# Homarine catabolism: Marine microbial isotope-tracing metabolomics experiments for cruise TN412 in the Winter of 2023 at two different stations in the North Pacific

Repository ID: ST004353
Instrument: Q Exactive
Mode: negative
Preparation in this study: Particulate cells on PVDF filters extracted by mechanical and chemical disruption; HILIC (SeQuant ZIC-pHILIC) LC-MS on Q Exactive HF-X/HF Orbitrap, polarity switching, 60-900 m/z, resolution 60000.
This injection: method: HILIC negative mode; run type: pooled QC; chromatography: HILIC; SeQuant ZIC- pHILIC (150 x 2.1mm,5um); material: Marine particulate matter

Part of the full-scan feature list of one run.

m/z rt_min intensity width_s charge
102.019 24.90 2.6e5 79 -
71.013 24.90 1.9e5 20 -
128.034 24.90 1.9e5 21 -
150.962 24.90 1.1e5 8 -
99.027 24.90 1.0e5 9 -
61.027 24.90 8.8e4 8 -
103.014 24.90 7.8e4 8 -
61.017 24.91 3.9e5 4 -
164.964 24.91 3.8e5 7 -
283.906 24.91 3.8e5 7 -
328.879 24.91 3.1e5 9 -
85.040 24.91 2.9e5 72 -
115.014 24.91 2.3e5 29 -
397.860 24.91 1.9e5 8 -
182.955 24.91 1.8e5 13 -
247.931 24.91 1.8e5 9 -
248.927 24.91 1.4e5 9 -
458.859 24.91 1.1e5 9 -
621.795 24.91 1.1e5 14 -
61.998 24.91 1.1e5 26 -
304.902 24.91 1.1e5 8 -
124.971 24.91 1.0e5 5 -
221.068 24.91 1.0e5 24 -
206.937 24.91 9.7e4 12 -
153.041 24.91 8.1e4 18 -
122.043 24.91 7.9e4 15 -
107.037 24.91 6.3e4 16 -
177.946 24.93 2.3e5 7 -
180.926 24.93 1.4e5 7 -
89.023 24.93 1.3e5 26 -
90.018 24.93 1.3e5 6 -
109.015 24.93 1.1e5 6 -
138.019 24.93 1.1e5 23 -
503.825 24.93 9.4e4 7 -
74.961 24.93 6.5e4 10 -
84.021 24.93 5.9e4 70 -
352.894 24.94 3.8e5 9 -
112.039 24.94 3.0e5 14 -
291.895 24.94 3.0e5 10 -
364.874 24.94 2.9e5 7 -
344.877 24.94 2.8e5 8 -
137.046 24.94 2.8e5 20 -
311.892 24.94 2.7e5 7 -
182.056 24.94 2.7e5 21 -
191.057 24.94 2.6e5 20 -
84.990 24.94 2.3e5 12 -
193.073 24.94 2.2e5 20 -
295.405 24.94 2.1e5 5 -
450.842 24.94 2.1e5 5 -
171.960 24.94 1.9e5 6 -
71.982 24.94 1.9e5 6 -
116.034 24.94 1.8e5 20 -
122.024 24.94 1.4e5 20 -
243.919 24.94 1.4e5 8 -
134.071 24.94 1.1e5 19 -
99.055 24.94 9.3e4 19 -
515.832 24.96 4.2e5 7 -
139.014 24.96 2.6e5 6 -
99.008 24.96 1.1e5 22 -
